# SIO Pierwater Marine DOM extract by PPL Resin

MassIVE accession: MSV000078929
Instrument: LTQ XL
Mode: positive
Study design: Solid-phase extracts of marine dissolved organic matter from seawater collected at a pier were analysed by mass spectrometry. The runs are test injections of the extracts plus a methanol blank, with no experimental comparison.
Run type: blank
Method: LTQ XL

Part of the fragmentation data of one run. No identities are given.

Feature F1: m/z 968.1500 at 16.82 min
<mz_array>505.5582 531.2407 605.1840 678.2857 691.1337 712.5598 738.8531 755.8849 848.8085 872.8056 904.1899 909.5981 910.4006 923.5382 924.5010 930.7260 935.5898 936.3596</mz_array>
<intensity_array>28.5 25.8 28.5 28.6 30.2 26.3 24.5 29.0 28.0 32.0 40.2 30.7 46.7 44.7 26.4 24.7 100.0 28.0</intensity_array>

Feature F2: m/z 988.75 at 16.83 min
<mz_array>585.4999 603.7753 776.2836 795.0516 812.4745 816.8262 844.3230 859.5292 869.6962 896.6111 926.3785 927.7373 936.2314 938.5168 944.6077 956.2002 970.4839 972.1531</mz_array>
<intensity_array>21.3 42.5 29.4 20.6 28.2 48.7 25.5 30.9 21.3 60.5 52.1 21.3 70.3 37.6 30.7 67.7 100.0 75.9</intensity_array>

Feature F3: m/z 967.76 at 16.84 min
<mz_array>565.2427 618.2891 662.4378 693.1181 737.8716 755.1245 795.8391 854.5912 890.8897 900.0673 905.0397 910.6447 923.6374 929.1280 935.5623 946.6877 949.5132 951.9127</mz_array>
<intensity_array>22.4 19.0 23.6 23.0 28.1 22.1 21.9 26.7 29.3 28.6 19.5 47.3 43.4 24.4 40.1 30.2 100.0 31.4</intensity_array>

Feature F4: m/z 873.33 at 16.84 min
<mz_array>481.2899 649.3483 661.2628 683.4177 765.5543 771.7182 784.8293 786.1660 791.4631 797.0091 798.6104 799.5446 826.5778 828.9201 837.7628 841.5171 855.3262 857.5973</mz_array>
<intensity_array>33.1 33.7 100.0 40.9 37.8 38.1 33.6 40.5 47.1 59.8 39.9 40.6 35.3 77.3 50.5 91.4 85.4 32.4</intensity_array>

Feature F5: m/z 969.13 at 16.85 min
<mz_array>420.3137 718.5169 811.4152 813.4556 837.6974 841.8651 867.4375 888.6657 892.9998 904.8620 907.5562 910.6374 918.0196 923.8106 926.1370 930.7071 937.2950 959.4785</mz_array>
<intensity_array>30.7 31.9 28.4 24.6 30.3 41.3 24.7 32.9 35.5 24.5 28.5 31.4 29.9 54.5 28.6 34.0 100.0 36.4</intensity_array>

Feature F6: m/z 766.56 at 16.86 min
<mz_array>428.2276 554.2826 609.3768 620.9498 639.5353 660.9570 702.5032 705.5228 706.4955 728.3655 730.3145 734.5508 735.1893 749.4504 750.6321 751.3630 754.9600 758.1272</mz_array>
<intensity_array>27.2 30.1 44.1 34.4 38.6 34.8 30.9 44.3 31.3 61.5 30.9 100.0 56.3 38.8 84.8 49.8 38.6 68.1</intensity_array>

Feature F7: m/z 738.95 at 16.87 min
<mz_array>475.6946 525.3260 526.3528 527.3392 611.5485 632.9210 679.4646 681.5249 694.4732 695.7342 701.3703 703.3289 706.5724 707.3964 708.5939 719.7798 720.5975 721.6428</mz_array>
<intensity_array>31.0 36.3 39.4 29.7 32.0 45.8 44.6 31.7 38.5 41.0 43.4 38.4 100.0 81.3 28.4 30.7 45.5 36.4</intensity_array>

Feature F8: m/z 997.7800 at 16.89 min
<mz_array>529.4888 579.3384 681.8369 845.7772 865.7822 869.7249 891.7605 920.9626 938.0936 951.8496 958.0494 959.8093 965.0900 965.7657 979.7034 981.2319 982.1682 986.3977</mz_array>
<intensity_array>36.5 49.2 56.5 34.0 40.5 77.5 40.4 100.0 41.7 34.8 38.4 54.1 58.5 60.8 83.4 48.9 78.3 48.4</intensity_array>

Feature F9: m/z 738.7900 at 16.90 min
<mz_array>525.4577 549.2853 565.3119 611.3124 653.4194 665.4056 688.2111 694.4802 695.2722 700.6995 703.0196 706.4409 707.3928 709.8936 710.9969 720.6293 721.5945 723.5268</mz_array>
<intensity_array>24.3 21.5 28.9 29.0 21.9 20.1 20.5 28.7 24.7 25.3 45.3 100.0 59.1 44.6 20.5 76.6 61.4 30.9</intensity_array>

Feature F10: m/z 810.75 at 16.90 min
<mz_array>597.4565 616.4146 620.6365 666.4746 734.0751 751.1255 752.3455 753.2715 761.6926 766.3753 767.3964 778.0527 778.8259 779.6995 783.2977 793.3109 794.9482 801.1940</mz_array>
<intensity_array>43.9 21.9 25.2 20.2 40.6 26.2 45.1 42.4 25.0 21.3 34.8 59.9 100.0 63.9 32.6 54.6 55.9 20.3</intensity_array>

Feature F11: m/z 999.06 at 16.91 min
<mz_array>459.1326 472.9792 577.2698 644.8620 728.3199 865.9830 871.6656 897.7198 918.8220 953.1187 954.2263 961.3911 966.7631 967.6859 980.5778 981.5695 982.6868 983.9575</mz_array>
<intensity_array>24.0 33.2 25.7 22.6 27.9 23.0 35.1 33.2 48.1 24.4 22.7 38.7 22.3 81.6 100.0 22.6 26.3 27.4</intensity_array>

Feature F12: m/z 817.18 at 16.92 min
<mz_array>487.6751 627.4233 689.2187 690.0496 727.0900 750.5325 754.1032 755.4688 756.8032 759.0696 772.8835 773.5171 778.3007 784.5652 785.4094 796.0582 798.8408 799.6273</mz_array>
<intensity_array>27.9 29.9 36.4 23.0 23.3 23.2 28.8 27.3 22.4 24.4 62.8 60.8 41.6 55.9 100.0 29.4 90.8 35.1</intensity_array>

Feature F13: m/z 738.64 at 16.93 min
<mz_array>482.3887 488.4082 548.1357 602.9874 608.2099 617.9164 629.0040 650.0705 662.1485 688.3130 690.5416 694.5069 698.5070 706.3011 707.5450 720.4741 721.3012 722.9319</mz_array>
<intensity_array>19.0 17.7 34.1 30.1 20.1 18.8 19.6 26.6 20.8 23.5 18.6 31.7 22.5 100.0 33.4 37.8 48.7 24.5</intensity_array>

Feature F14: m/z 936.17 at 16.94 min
<mz_array>544.9995 580.2870 723.7025 766.5368 807.5915 820.6054 881.5453 892.4688 898.6462 900.6901 901.5173 903.5974 904.6783 915.9180 917.0627 918.5833 920.0848 920.9596</mz_array>
<intensity_array>30.5 83.3 66.7 64.9 58.0 30.9 31.3 65.7 27.4 35.8 37.0 90.0 68.7 27.9 36.3 39.4 100.0 31.6</intensity_array>

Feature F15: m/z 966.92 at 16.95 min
<mz_array>503.5841 753.1309 795.7036 838.5456 871.2579 890.3722 892.5544 907.3054 923.6877 926.6075 928.1912 934.5833 935.4239 944.6321 948.5354 949.5331 950.3408 954.6949</mz_array>
<intensity_array>25.2 23.7 23.6 31.2 23.3 26.0 24.9 37.2 28.4 43.2 49.0 100.0 93.8 23.8 48.7 27.3 82.8 42.6</intensity_array>

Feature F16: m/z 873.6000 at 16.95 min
<mz_array>613.3549 659.1639 661.2087 701.3585 729.7219 765.6717 797.0822 805.7495 829.5220 831.3467 834.9930 837.6953 841.5287 842.7063 843.9827 851.2798 855.0029 859.6373</mz_array>
<intensity_array>23.7 31.5 46.4 31.2 32.0 21.8 90.7 29.4 27.2 50.3 57.9 49.7 41.7 25.4 26.9 41.5 100.0 57.8</intensity_array>

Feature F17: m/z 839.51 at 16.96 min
<mz_array>625.2092 657.3479 711.4047 732.3603 763.2505 766.2107 776.5217 779.4666 781.1349 794.7333 795.5314 801.1579 803.1967 807.2481 808.2410 821.5300 823.0145 831.2408</mz_array>
<intensity_array>49.0 39.3 74.2 37.8 58.8 34.5 36.6 86.1 96.5 33.9 49.5 61.4 76.0 94.7 38.2 100.0 43.0 66.1</intensity_array>

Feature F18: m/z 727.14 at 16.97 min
<mz_array>335.3070 343.2697 471.1803 571.4316 599.0602 651.0802 667.5006 668.9789 682.6703 683.5098 688.9016 691.1229 694.3526 695.5231 708.5222 709.2437 710.7183 715.6091</mz_array>
<intensity_array>41.8 31.1 58.9 22.7 100.0 70.0 22.4 53.3 34.5 33.3 36.5 38.6 70.3 90.2 29.3 56.1 30.5 24.3</intensity_array>

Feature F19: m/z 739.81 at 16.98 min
<mz_array>585.0717 611.3089 633.8956 647.4366 662.7475 663.4081 665.4024 666.8976 679.3786 681.3155 694.9576 696.0143 701.4142 703.6374 707.2975 708.4614 720.8901 721.6425</mz_array>
<intensity_array>20.6 36.5 20.3 26.6 23.2 21.5 24.2 31.8 23.8 21.8 27.0 33.8 28.0 24.8 100.0 46.5 19.6 23.2</intensity_array>

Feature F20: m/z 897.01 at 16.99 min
<mz_array>474.1344 640.8593 684.2036 685.3439 769.2038 779.5798 790.0862 832.5359 836.6620 853.5047 865.6823 866.6238 867.5563 868.7775 878.3910 879.5959 880.7325 881.9233</mz_array>
<intensity_array>31.4 37.0 37.4 29.5 26.0 43.5 30.9 25.3 24.0 33.5 71.5 26.3 44.2 29.3 36.9 100.0 28.2 56.4</intensity_array>

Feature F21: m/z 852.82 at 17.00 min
<mz_array>281.2520 675.9866 679.0800 680.6878 733.2900 749.3997 760.6155 776.5398 788.9428 798.2755 808.5047 809.7439 820.3885 821.5361 830.3271 834.6962 835.4078 840.6392</mz_array>
<intensity_array>19.9 22.3 25.8 24.6 22.6 21.0 25.0 22.1 38.1 40.2 22.0 22.0 100.0 65.0 39.6 72.6 37.9 28.9</intensity_array>

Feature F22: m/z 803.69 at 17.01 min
<mz_array>413.3776 559.2816 675.5341 700.7319 723.8977 731.3917 756.3387 760.3602 765.2900 767.2079 768.8394 771.3948 772.2702 781.0683 785.4541 786.5852 787.5384 791.5714</mz_array>
<intensity_array>100.0 4.3 5.4 3.1 3.2 5.4 3.4 11.3 7.6 2.9 4.3 21.5 5.2 2.9 6.8 7.3 4.8 3.0</intensity_array>

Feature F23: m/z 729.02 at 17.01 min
<mz_array>337.2289 515.4410 516.9166 599.3666 600.8781 601.5443 603.0583 653.2916 684.6694 685.5110 692.5235 693.4941 696.3928 697.4728 698.5278 699.7333 710.3892 711.4404</mz_array>
<intensity_array>28.8 28.4 34.8 20.0 26.1 55.9 24.8 22.0 41.4 71.6 28.3 24.2 100.0 89.6 20.2 24.8 74.6 61.9</intensity_array>

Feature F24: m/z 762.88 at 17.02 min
<mz_array>549.6052 550.3867 587.2303 677.4986 699.2742 701.8923 704.3882 718.3613 719.5475 726.6251 727.6052 730.2017 731.3364 744.3463 745.2290 753.0793 754.0257 754.6662</mz_array>
<intensity_array>28.3 25.4 17.2 20.8 21.0 20.4 25.0 46.9 30.0 21.6 17.4 50.4 100.0 50.8 81.3 17.9 20.8 37.0</intensity_array>

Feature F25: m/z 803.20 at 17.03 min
<mz_array>519.4305 588.8386 622.9756 674.7773 675.4705 691.3338 717.8198 741.4056 743.1010 744.0604 758.6926 767.8106 770.5576 771.4827 773.5049 784.5515 785.6729 786.8124</mz_array>
<intensity_array>15.0 19.0 17.1 21.5 16.4 17.4 14.0 18.1 21.7 18.1 18.2 50.5 48.6 100.0 25.0 43.5 30.7 26.5</intensity_array>

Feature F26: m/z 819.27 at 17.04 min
<mz_array>605.3610 615.4519 691.4639 742.9923 750.9943 759.6169 760.7629 764.9520 774.1910 775.1454 780.8442 786.3842 787.4380 791.1375 800.5964 801.3239 803.5776 810.1796</mz_array>
<intensity_array>17.6 25.0 35.6 28.0 19.3 37.2 27.9 16.5 24.3 40.5 40.6 46.6 100.0 17.3 29.7 78.2 68.2 40.9</intensity_array>

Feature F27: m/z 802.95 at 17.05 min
<mz_array>563.3998 588.9650 590.4595 602.1290 657.9174 675.6025 695.1371 699.8762 739.4585 741.5880 759.5792 766.3796 770.5552 771.5610 777.2131 784.5502 785.4356 786.5466</mz_array>
<intensity_array>30.0 31.3 51.7 31.3 24.4 45.6 41.8 23.9 51.6 26.6 94.8 24.0 100.0 86.3 30.7 72.4 71.0 46.5</intensity_array>

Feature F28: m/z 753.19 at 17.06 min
<mz_array>361.2092 539.3354 541.2226 625.5737 633.3777 641.9655 679.4929 689.0496 692.5185 693.3862 709.4710 716.5181 717.7769 720.5086 721.5065 734.4341 735.3638 736.7681</mz_array>
<intensity_array>14.1 17.9 22.9 19.0 16.5 14.3 14.6 38.0 16.1 30.8 33.8 14.2 23.9 68.3 100.0 31.4 44.9 15.8</intensity_array>

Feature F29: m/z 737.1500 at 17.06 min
<mz_array>523.2019 525.4688 563.4299 660.5032 665.2984 675.4096 676.4270 677.4140 691.5597 693.4055 700.4932 701.4527 704.3641 705.3374 714.7274 718.4216 719.5871 720.7630</mz_array>
<intensity_array>20.1 24.1 21.3 20.0 16.1 16.6 15.9 24.8 16.3 27.6 15.8 17.9 100.0 78.3 57.4 29.7 81.7 29.6</intensity_array>

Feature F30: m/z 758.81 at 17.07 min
<mz_array>281.0768 429.1777 546.4708 613.3562 630.7208 631.5186 695.4274 696.4464 701.5760 714.4501 715.6875 720.3733 723.5298 726.5060 727.5466 733.1038 740.5279 741.5518</mz_array>
<intensity_array>41.6 26.7 28.5 26.1 38.9 21.1 24.1 22.6 20.7 50.6 35.8 29.4 48.5 100.0 70.9 26.0 38.6 78.5</intensity_array>

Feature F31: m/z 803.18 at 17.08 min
<mz_array>589.0665 590.9335 629.2958 671.3577 675.5306 727.4650 728.5912 743.5670 745.6502 759.0825 765.5715 767.7564 770.4271 771.4150 784.6353 785.3727 792.5556 793.6271</mz_array>
<intensity_array>20.8 33.6 19.8 22.2 30.7 21.9 20.8 24.2 18.8 91.7 37.2 28.8 51.1 100.0 31.3 58.0 18.8 21.3</intensity_array>

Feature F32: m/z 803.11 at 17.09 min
<mz_array>675.6386 707.7195 722.0163 727.1735 728.3586 729.6312 742.8861 759.4161 766.4825 770.6308 771.5827 773.5037 777.4025 783.6574 784.5585 785.4584 786.5159 791.4070</mz_array>
<intensity_array>29.0 30.9 35.1 27.9 29.1 39.4 42.1 47.0 58.4 100.0 72.4 70.8 34.0 28.7 83.3 60.2 40.7 71.1</intensity_array>

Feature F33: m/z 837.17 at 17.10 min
<mz_array>709.6595 721.6268 758.5766 762.7278 774.5571 777.3714 779.1754 792.5518 793.5354 800.7448 804.5509 805.4436 809.4815 815.7752 819.4199 820.7487 827.7548 837.1788</mz_array>
<intensity_array>70.6 23.8 35.6 31.2 61.7 40.1 31.0 64.2 35.7 26.6 74.9 100.0 26.0 31.5 40.0 41.8 24.0 42.1</intensity_array>

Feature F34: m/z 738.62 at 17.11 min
<mz_array>489.4009 501.3288 524.1962 526.3192 651.6622 665.5735 676.4697 677.4333 678.5001 679.7142 695.7083 700.4133 706.4799 707.5049 719.3830 720.5961 721.3535 722.2809</mz_array>
<intensity_array>34.8 44.2 69.2 45.2 46.8 53.5 54.4 55.5 56.1 45.3 44.9 33.4 83.4 54.2 40.5 51.4 100.0 57.7</intensity_array>

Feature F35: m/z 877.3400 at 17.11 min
<mz_array>665.2557 683.2093 687.1628 749.2515 797.2853 801.4005 803.6960 826.0939 832.8824 833.6668 839.0495 844.7106 845.6432 847.9542 854.9539 857.0210 859.4445 868.0876</mz_array>
<intensity_array>100.0 18.3 35.0 52.5 21.3 19.9 23.9 24.4 45.1 23.3 28.5 70.1 74.6 23.6 51.0 18.2 66.6 25.5</intensity_array>

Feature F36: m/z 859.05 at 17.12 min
<mz_array>595.4921 643.1320 646.4278 647.3123 712.4759 773.5744 794.6092 798.6133 799.4660 814.6332 822.5056 826.8880 827.7889 835.8526 837.0794 840.5620 841.5554 842.8036</mz_array>
<intensity_array>36.0 25.4 35.4 29.6 24.1 64.3 90.6 56.3 28.5 42.9 23.1 69.4 75.6 24.2 40.3 58.7 100.0 31.7</intensity_array>

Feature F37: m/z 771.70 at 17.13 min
<mz_array>387.3481 495.0641 515.4164 559.0849 581.5253 595.5545 643.2381 685.6500 697.4937 699.2562 708.3415 728.3089 739.3918 740.2919 748.6386 753.3514 754.5472 755.7693</mz_array>
<intensity_array>21.0 12.2 38.2 13.2 13.8 17.1 45.9 28.4 27.1 51.3 13.9 20.1 100.0 19.4 12.2 43.6 21.3 23.2</intensity_array>

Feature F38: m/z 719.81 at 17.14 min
<mz_array>413.4167 463.4032 505.3554 507.1622 627.5924 629.1428 631.3083 643.1965 649.1750 659.7473 660.7658 675.3264 676.3322 687.3276 688.1661 701.4658 702.2954 703.7261</mz_array>
<intensity_array>27.0 18.4 22.3 21.1 18.5 18.7 22.2 90.9 23.1 18.1 29.6 50.4 29.6 100.0 79.6 61.1 23.4 23.6</intensity_array>

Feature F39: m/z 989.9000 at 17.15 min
<mz_array>409.2002 719.3429 746.6646 747.9449 775.3918 777.0695 856.4576 861.3114 864.7500 895.8965 912.9885 919.3195 922.1332 945.4884 951.3805 957.7207 959.7896 972.4377</mz_array>
<intensity_array>17.2 19.2 19.9 17.0 58.6 17.9 19.9 35.1 17.2 25.7 100.0 23.4 25.2 38.1 69.5 77.2 24.0 82.3</intensity_array>

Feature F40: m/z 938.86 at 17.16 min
<mz_array>725.4999 735.4124 748.4454 810.5650 826.9091 862.2432 875.0541 887.3928 891.6151 894.4153 896.5598 906.1944 906.8767 907.5939 909.4130 920.1111 921.1926 922.5456</mz_array>
<intensity_array>39.0 26.8 23.3 39.9 52.5 37.1 27.1 39.7 23.1 40.5 28.2 46.1 54.2 100.0 27.4 50.7 61.2 94.4</intensity_array>

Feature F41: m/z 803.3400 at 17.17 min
<mz_array>475.3885 589.5129 669.3969 675.3932 723.3603 729.4005 735.6003 741.5871 744.8636 745.9136 759.1918 767.3681 770.7657 771.5538 785.5031 786.8906 787.8210 792.3139</mz_array>
<intensity_array>22.8 19.0 24.3 37.0 42.8 18.8 22.0 18.5 48.9 19.9 54.9 21.9 50.9 100.0 91.7 22.1 19.3 22.7</intensity_array>

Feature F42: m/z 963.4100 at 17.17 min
<mz_array>606.4571 618.1399 758.4615 856.8985 886.8036 907.7238 915.6852 919.1574 924.8849 926.9008 930.3932 931.4798 937.5021 940.5314 944.2984 946.7206 952.8040 954.0248</mz_array>
<intensity_array>28.6 26.5 24.8 23.1 22.0 36.7 24.0 34.8 59.0 30.1 78.4 100.0 38.6 33.5 36.9 30.6 21.8 39.9</intensity_array>

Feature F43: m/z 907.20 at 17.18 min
<mz_array>669.6296 678.8095 761.1428 778.7540 791.1961 812.0640 817.4544 842.7021 844.3324 862.7987 870.3980 874.9456 875.8419 884.7722 888.6853 889.5337 890.5477 894.6796</mz_array>
<intensity_array>25.6 28.6 27.6 41.8 36.7 25.9 25.7 30.0 33.8 31.2 26.7 100.0 61.1 56.8 61.1 37.9 26.4 27.4</intensity_array>

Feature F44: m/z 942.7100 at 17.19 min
<mz_array>612.0218 695.4271 727.8613 743.0494 814.1123 814.7352 844.1308 865.9828 869.3828 897.2122 898.0871 906.6039 910.8625 914.5912 921.1628 924.6837 928.3782 931.8088</mz_array>
<intensity_array>61.7 47.9 64.7 69.9 95.6 51.9 66.4 57.8 48.0 89.1 49.6 49.4 65.0 100.0 57.0 98.5 82.8 65.9</intensity_array>

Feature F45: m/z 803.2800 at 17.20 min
<mz_array>589.2719 591.3150 675.5273 695.3359 696.2800 700.9272 714.7836 726.6177 737.2500 740.4704 759.0874 765.5499 767.4908 770.7220 771.6174 784.8010 785.5207 786.4431</mz_array>
<intensity_array>36.6 33.3 63.8 27.7 30.5 24.5 37.3 27.4 28.4 37.7 44.0 33.3 44.1 62.8 100.0 29.7 73.3 45.7</intensity_array>

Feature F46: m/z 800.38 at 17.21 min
<mz_array>551.7645 586.3323 609.6044 669.9111 698.0030 715.2701 738.0206 739.9082 742.1254 744.1976 745.9059 756.4916 763.9476 768.3602 781.4192 782.4808 784.8754 790.3503</mz_array>
<intensity_array>21.7 19.1 22.1 15.7 20.5 21.3 16.1 18.7 21.2 34.9 15.9 54.5 33.4 100.0 25.9 45.8 51.2 20.5</intensity_array>

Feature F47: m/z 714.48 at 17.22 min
<mz_array>501.1406 524.4825 587.3657 625.5105 638.2347 640.4881 641.3620 652.2273 656.2204 657.2523 664.4542 669.9860 671.4736 682.5894 683.4739 696.3479 697.2567 698.8114</mz_array>
<intensity_array>34.0 25.3 32.4 32.0 55.3 25.4 49.7 36.6 29.0 36.1 28.9 97.7 28.0 54.3 53.9 60.3 100.0 61.7</intensity_array>

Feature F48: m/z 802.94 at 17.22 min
<mz_array>586.4321 675.1365 700.3909 702.5571 706.9758 717.2100 724.4282 726.1329 744.6393 759.5554 766.6237 767.5671 770.4576 771.3560 772.2393 784.6332 785.4380 794.4583</mz_array>
<intensity_array>20.1 21.9 21.7 20.8 22.3 29.1 16.4 28.1 17.3 22.6 25.2 31.2 47.4 100.0 21.0 82.4 24.7 18.6</intensity_array>

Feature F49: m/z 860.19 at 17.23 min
<mz_array>469.3141 595.4692 646.2411 657.5624 730.5471 773.6445 784.4422 788.5922 789.2456 796.1968 800.6418 805.3430 815.0377 821.5750 827.4153 828.4152 841.6398 842.6708</mz_array>
<intensity_array>24.0 23.9 29.8 24.3 27.7 65.3 27.4 25.1 42.3 28.3 25.3 30.0 38.7 58.2 100.0 50.5 55.1 43.2</intensity_array>

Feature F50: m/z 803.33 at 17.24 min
<mz_array>674.6689 696.9140 726.6725 738.0555 740.2265 744.5981 758.9753 759.6678 767.5376 770.5771 771.4969 772.7285 775.3279 781.1993 784.2684 785.3481 785.9953 794.2614</mz_array>
<intensity_array>11.6 25.7 16.0 16.1 28.2 16.7 50.4 29.2 24.0 52.9 100.0 14.5 14.9 15.9 36.5 68.8 28.2 28.4</intensity_array>

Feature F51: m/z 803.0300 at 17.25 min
<mz_array>388.1111 589.3193 590.8005 675.5008 710.5057 715.3251 727.5505 728.7871 740.9250 757.4063 758.4167 759.6323 767.6947 770.4415 771.4594 775.5377 784.4472 785.4394</mz_array>
<intensity_array>18.0 17.7 15.6 27.2 15.1 18.1 20.7 20.2 26.4 16.8 55.9 62.5 16.6 32.3 100.0 24.5 18.6 60.4</intensity_array>

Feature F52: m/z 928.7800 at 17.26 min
<mz_array>536.3351 716.2995 744.4920 777.2562 792.7964 809.0948 822.8139 825.3578 852.4927 874.0392 884.5502 890.3060 893.6655 896.4803 906.0450 910.5444 911.5125 912.6867</mz_array>
<intensity_array>24.0 21.3 24.9 16.8 15.9 15.5 15.6 28.3 35.4 25.1 38.2 34.8 19.0 37.6 21.7 19.3 67.5 100.0</intensity_array>

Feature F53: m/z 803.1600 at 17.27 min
<mz_array>589.0937 613.1196 643.5148 675.5619 691.2859 712.8976 758.9588 759.5875 764.4920 765.4586 766.7539 770.5197 771.3793 772.1368 774.4844 784.4440 785.4997 793.4473</mz_array>
<intensity_array>19.5 24.3 24.3 46.9 38.2 27.8 30.6 29.4 35.8 27.0 17.3 71.6 71.0 21.6 24.7 23.0 100.0 19.6</intensity_array>

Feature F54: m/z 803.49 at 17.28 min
<mz_array>413.2558 613.5499 615.7471 714.6543 727.1374 743.2097 759.0426 765.9244 771.5546 772.5494 778.4053 783.4136 785.4748 786.8815 789.1778 791.8080 794.1664 795.3649</mz_array>
<intensity_array>35.6 16.5 18.8 28.6 43.8 47.8 23.8 17.9 100.0 32.2 20.4 23.1 55.0 46.2 36.4 28.1 46.6 23.1</intensity_array>

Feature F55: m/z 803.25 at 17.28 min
<mz_array>591.2664 610.6950 661.4222 675.3328 683.5308 700.3755 726.7263 741.0621 743.5463 744.8245 759.5064 766.9066 767.5253 770.5295 771.4066 772.4598 785.4511 788.7425</mz_array>
<intensity_array>59.5 34.4 27.4 29.8 31.7 25.6 41.9 30.5 42.5 32.8 36.9 28.2 31.0 47.5 100.0 56.3 82.0 35.9</intensity_array>

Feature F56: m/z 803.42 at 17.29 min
<mz_array>524.9022 571.3366 587.5573 611.0453 694.0754 726.7484 727.5555 743.3940 745.0298 747.6078 759.5271 771.3649 772.3953 782.0369 785.5652 787.5229 788.5790 792.7743</mz_array>
<intensity_array>26.9 23.3 25.4 23.0 22.6 20.5 30.2 24.7 100.0 25.9 28.3 90.8 22.6 21.3 66.8 21.6 26.7 34.4</intensity_array>

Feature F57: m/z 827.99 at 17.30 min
<mz_array>437.2980 551.3420 615.4307 646.4862 666.9952 751.3220 754.0186 767.4068 783.6932 784.3351 795.3882 796.4897 807.0396 809.3048 810.5891 812.5745 813.6969 819.2629</mz_array>
<intensity_array>32.3 23.4 28.2 52.4 51.5 27.1 41.5 31.1 34.3 25.4 87.9 38.2 37.7 78.7 100.0 57.4 27.1 35.0</intensity_array>

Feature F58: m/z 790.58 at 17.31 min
<mz_array>575.0311 663.4809 688.5647 711.1670 714.0596 731.5721 732.1789 745.9085 746.6096 747.5264 754.5417 758.3317 759.2365 759.9614 772.6542 773.6074 779.4454 781.2359</mz_array>
<intensity_array>26.7 25.8 20.8 31.4 48.9 36.9 24.0 22.2 41.6 33.1 25.8 79.4 51.4 35.9 100.0 23.5 35.8 25.7</intensity_array>

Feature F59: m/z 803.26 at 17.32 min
<mz_array>300.1945 479.0598 524.7867 591.3334 676.0502 685.4245 691.2031 715.1147 726.7103 757.4151 759.3228 765.0323 767.6265 770.4743 771.3827 784.6509 785.6222 793.9152</mz_array>
<intensity_array>30.5 45.1 26.4 33.6 29.9 31.5 28.6 32.7 24.2 27.7 35.8 41.1 26.5 86.7 68.5 100.0 63.2 28.0</intensity_array>

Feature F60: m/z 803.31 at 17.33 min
<mz_array>533.3108 591.2719 675.5337 727.4359 740.6169 741.6000 744.6848 751.8279 758.7307 759.3998 764.7803 767.2635 768.2594 770.4295 771.5742 784.1981 785.2201 786.9342</mz_array>
<intensity_array>28.0 18.7 21.8 18.7 16.2 32.3 27.2 16.0 29.9 30.7 17.8 17.6 27.0 23.1 100.0 15.9 39.6 27.7</intensity_array>
